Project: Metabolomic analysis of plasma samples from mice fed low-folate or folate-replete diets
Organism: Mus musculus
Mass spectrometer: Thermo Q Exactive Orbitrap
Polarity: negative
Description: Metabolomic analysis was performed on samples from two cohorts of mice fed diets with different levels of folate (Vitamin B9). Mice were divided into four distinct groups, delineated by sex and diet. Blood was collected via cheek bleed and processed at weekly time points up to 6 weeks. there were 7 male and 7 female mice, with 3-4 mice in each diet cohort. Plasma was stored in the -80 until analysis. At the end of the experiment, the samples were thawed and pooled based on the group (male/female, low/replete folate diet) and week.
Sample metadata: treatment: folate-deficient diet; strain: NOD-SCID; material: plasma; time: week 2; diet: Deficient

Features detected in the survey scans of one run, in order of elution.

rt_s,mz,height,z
432,195.906,5.1e4,-
432,315.097,4.0e4,-
433,171.067,2.5e5,-
433,290.037,1.4e5,-
433,127.077,1.1e5,-
433,117.069,8.1e4,-
433,121.082,7.4e4,-
433,168.078,7.1e4,-
433,327.160,5.4e4,-
433,351.072,5.0e4,-
433,239.093,3.6e4,-
435,221.801,2.1e5,-
435,248.925,1.6e5,-
435,372.972,1.3e5,-
435,227.093,5.8e4,-
436,194.869,3.8e5,-
436,116.075,3.0e5,1
436,250.072,2.8e5,1
436,116.077,1.5e5,-
436,250.923,1.3e5,-
436,366.980,7.3e4,-
436,390.982,5.4e4,-
436,381.204,5.0e4,-
436,116.078,4.5e4,-
437,191.020,4.5e5,1
437,194.906,3.0e5,-
437,364.982,1.4e5,-
437,255.133,1.4e5,-
437,294.994,1.1e5,-
437,298.914,9.9e4,-
437,239.959,8.2e4,-
437,215.057,8.0e4,-
437,217.109,6.2e4,-
437,190.073,4.2e4,-
437,228.088,3.8e4,-
438,129.020,4.4e5,1
438,105.936,3.3e5,-
438,152.024,8.2e4,-
438,869.124,7.0e4,-
438,272.884,6.5e4,-
438,188.940,5.8e4,-
438,320.896,4.3e4,-
438,152.987,4.0e4,-
438,241.003,3.7e4,-
439,94.982,6.0e4,-
439,304.067,6.0e4,-
439,179.021,5.8e4,-
439,319.068,5.5e4,-
439,344.147,4.2e4,-
439,216.088,3.8e4,-
440,632.176,1.1e5,-
440,868.983,8.9e4,-
440,868.410,6.2e4,-
440,312.012,3.9e4,-
440,241.958,3.7e4,-
442,282.085,3.7e5,1
442,165.077,1.3e5,-
442,122.968,7.2e4,-
442,253.118,6.6e4,-
442,204.914,4.6e4,-
442,185.094,3.7e4,-
443,206.047,1.6e5,-
443,181.037,1.3e5,-
443,162.961,6.7e4,-
443,280.903,6.0e4,-
443,377.143,4.6e4,-
444,156.067,4.6e4,-
445,300.040,1.6e5,-
445,215.024,1.0e5,-
445,220.937,5.1e4,-
445,364.085,4.1e4,-
445,376.137,3.6e4,-
446,251.102,2.2e5,1
446,326.962,2.1e5,-
446,187.098,2.0e5,-
446,404.939,1.4e5,1
446,140.072,1.3e5,-
446,310.130,9.3e4,-
446,325.145,8.1e4,-
446,174.978,5.7e4,-
448,345.024,8.8e4,-
448,276.109,3.7e4,-
449,288.022,2.4e5,-
449,257.116,6.9e4,-
449,134.973,6.1e4,-
449,260.013,5.7e4,-
449,154.049,4.6e4,-
449,294.036,4.3e4,-
449,242.104,4.3e4,-
449,298.094,3.8e4,-
449,395.967,3.7e4,-
449,238.031,3.7e4,-
450,215.104,1.0e5,-
450,119.067,5.3e4,-
450,115.053,3.6e4,-
451,243.088,5.6e4,-
451,300.073,4.0e4,-
451,171.078,3.8e4,-
451,132.067,3.8e4,-
452,411.091,5.2e4,-
452,192.088,3.9e4,-
453,361.075,3.6e4,-
455,402.135,1.8e5,-
455,317.113,5.9e4,-
456,249.008,2.0e5,-
456,215.141,5.6e4,-
456,868.552,4.9e4,-
456,210.078,4.0e4,-
457,151.062,1.7e5,-
457,271.094,1.0e5,-
457,308.013,6.3e4,-
457,370.870,3.8e4,-
458,966.578,2.3e5,-
458,180.058,1.2e5,-
458,333.013,7.9e4,-
458,159.030,7.3e4,-
458,386.183,4.9e4,-
458,219.172,3.8e4,-
459,201.077,6.7e4,-
459,270.118,5.5e4,-
459,342.136,4.5e4,-
459,235.122,3.7e4,-
461,594.212,1.4e5,1
461,362.019,8.1e4,-
461,369.111,6.9e4,-
461,229.072,6.3e4,-
461,442.037,5.2e4,-
461,967.245,4.4e4,-
461,180.130,4.3e4,-
461,883.540,4.0e4,-
462,399.098,3.1e5,1
462,401.183,2.1e5,-
462,966.800,1.8e5,-
462,142.999,1.8e5,-
462,869.919,1.5e5,-
462,966.912,1.4e5,-
462,413.999,1.1e5,1
462,269.000,9.4e4,-
462,870.220,8.9e4,-
462,233.925,7.4e4,-
462,227.104,6.8e4,-
462,421.080,6.6e4,-
462,372.095,6.0e4,-
462,604.239,5.4e4,-
462,363.056,5.3e4,-
462,337.899,4.9e4,-
462,406.903,4.8e4,-
462,236.025,4.7e4,-
462,401.158,4.5e4,-
462,396.866,4.3e4,-
462,380.029,4.2e4,-
462,937.633,3.8e4,-
463,269.115,4.1e5,-
463,163.040,3.5e5,1
463,189.091,3.1e5,-
463,405.105,2.6e5,1
463,432.010,1.8e5,1
463,119.050,1.6e5,-
463,966.355,1.6e5,3
463,869.618,1.5e5,-
463,586.181,1.4e5,-
463,409.125,1.3e5,-
463,218.023,1.3e5,-
463,415.133,1.2e5,-
463,403.178,1.1e5,-
463,342.044,1.0e5,-
463,181.064,8.6e4,-
463,392.147,8.0e4,-
463,795.242,7.6e4,1
463,172.071,6.7e4,-
463,361.141,6.3e4,-
463,869.518,6.0e4,-
463,258.015,5.5e4,-
463,245.115,5.5e4,-
463,364.949,5.4e4,-
463,134.061,4.0e4,-
464,212.076,2.5e5,-
464,208.994,2.1e5,-
464,217.120,1.7e5,-
464,869.819,1.7e5,-
464,302.136,8.0e4,-
464,342.168,6.8e4,-
464,336.022,5.6e4,-
464,366.057,5.3e4,-
464,384.000,4.6e4,-
464,234.922,4.6e4,-
464,192.099,4.2e4,-
464,371.169,3.8e4,-
464,135.045,3.7e4,-
465,286.971,2.3e5,-
465,966.467,2.1e5,-
465,310.903,8.4e4,-
465,304.982,7.7e4,-
465,207.997,6.5e4,-
465,253.020,6.1e4,-
465,330.997,5.1e4,-
465,252.069,5.0e4,-
466,119.035,1.7e5,-
466,870.119,1.5e5,-
466,215.093,7.3e4,-
